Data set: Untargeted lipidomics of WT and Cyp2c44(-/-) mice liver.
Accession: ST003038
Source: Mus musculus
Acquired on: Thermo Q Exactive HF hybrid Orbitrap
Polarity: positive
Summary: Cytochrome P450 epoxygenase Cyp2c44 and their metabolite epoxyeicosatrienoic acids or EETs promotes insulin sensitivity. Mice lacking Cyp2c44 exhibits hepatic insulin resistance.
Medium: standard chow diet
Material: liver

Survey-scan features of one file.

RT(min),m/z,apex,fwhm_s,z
8.37,202.3927,2.1e6,6,-
8.37,808.4682,1.9e6,8,-
8.37,826.5942,1.8e6,4,-
8.37,285.2210,1.5e6,4,-
8.37,604.4954,1.1e6,4,-
8.41,783.5057,3.6e6,4,-
8.41,788.0110,3.0e6,4,-
8.41,777.1434,3.0e6,5,-
8.41,777.1867,2.9e6,5,-
8.41,789.0698,1.2e6,4,-
8.41,391.0257,1.0e6,4,-
8.43,541.4608,2.6e6,4,1
8.45,1528.0335,6.2e6,7,1
8.45,1554.0463,4.0e6,4,1
8.45,1496.0648,3.9e6,5,1
8.45,834.2192,2.7e6,4,-
8.45,846.6004,2.6e6,3,-
8.46,1490.1115,9.7e6,4,1
8.46,758.6352,6.7e6,7,1
8.46,1578.1427,4.6e6,6,1
8.46,753.3882,3.2e6,7,-
8.46,763.8070,3.0e6,7,-
8.46,758.6746,2.9e6,7,-
8.46,818.6056,2.3e6,9,-
8.46,928.5943,2.2e6,4,-
8.48,738.6469,1.9e6,6,1
8.50,1461.1337,5.0e6,4,1
8.50,836.5454,4.5e6,4,1
8.50,379.0256,1.7e6,4,2
8.50,379.2765,1.6e6,4,-
8.50,1516.9036,1.4e6,4,-
8.50,1517.3611,1.3e6,4,-
8.53,753.4318,2.3e6,8,-
8.53,763.7623,2.2e6,6,-
8.53,887.5657,1.5e6,6,1
8.53,627.5343,1.5e6,6,1
8.53,819.6105,1.2e6,13,-
8.53,754.4235,1.0e6,4,-
8.53,764.7758,1.0e6,5,-
8.55,1530.0442,3.2e6,5,1
8.55,1555.1490,2.7e6,7,1
8.55,1423.0738,2.4e6,4,-
8.55,729.5900,1.7e6,6,1
8.55,337.2731,1.0e6,4,-
8.56,1498.0808,4.3e6,4,1
8.56,1504.0332,2.3e6,4,-
8.56,784.9893,1.3e6,7,-
8.56,745.5605,1.2e6,4,-
8.56,1562.1075,1.2e6,4,1
8.56,1536.0979,1.1e6,6,-
8.58,1592.1587,7.7e6,3,1
8.58,812.5451,7.3e6,4,1
8.58,1506.0459,5.0e6,3,1
8.58,1480.0329,3.5e6,3,1
8.58,1530.1457,2.5e6,4,1
8.58,1533.0645,2.4e6,3,1
8.58,769.5487,1.6e6,4,-
8.58,1504.1284,1.0e6,3,-
8.59,1574.1113,8.0e6,4,1
8.59,1580.1600,6.6e6,5,1
8.59,778.5386,5.6e6,5,1
8.59,774.5451,3.8e6,5,1
8.59,820.6228,3.5e6,6,1
8.59,752.6085,2.5e6,5,-
8.59,834.1379,2.3e6,3,3
8.59,600.4976,2.2e6,6,1
8.59,880.5902,2.1e6,5,1
8.61,208.6462,1.0e7,5,-
8.61,720.5542,9.6e6,5,1
8.61,208.6525,7.9e6,5,-
8.61,208.8969,5.4e6,5,-
8.61,208.9033,4.0e6,5,-
8.61,1456.0377,1.2e6,3,-
8.62,708.5568,4.9e6,5,1
8.62,203.1791,2.9e6,4,-
8.62,285.2210,2.1e6,4,-
8.62,835.4841,1.9e6,5,-
8.64,822.6003,8.3e6,4,1
8.64,862.6289,8.1e6,7,1
8.64,718.5732,6.2e6,4,1
8.64,788.5450,5.3e6,4,1
8.64,1432.0349,5.2e6,4,1
8.64,692.5597,4.9e6,4,1
8.64,1458.0499,4.8e6,4,1
8.64,806.5704,3.8e6,4,1
8.64,1482.0470,3.3e6,6,1
8.64,908.2394,3.2e6,4,1
8.64,1488.0969,3.2e6,3,-
8.64,606.5090,2.7e6,4,1
8.64,300.9923,2.6e6,6,-
8.64,806.6076,2.5e6,4,1
8.64,267.2104,2.3e6,4,1
8.64,550.6275,2.3e6,4,-
8.64,369.3510,2.0e6,5,1
8.64,1509.0661,2.0e6,4,1
8.64,620.5254,1.9e6,4,-
8.64,539.4448,1.7e6,4,-
8.64,780.5904,1.3e6,3,-
8.64,1538.1096,1.3e6,4,1
8.64,1515.1185,1.3e6,5,-
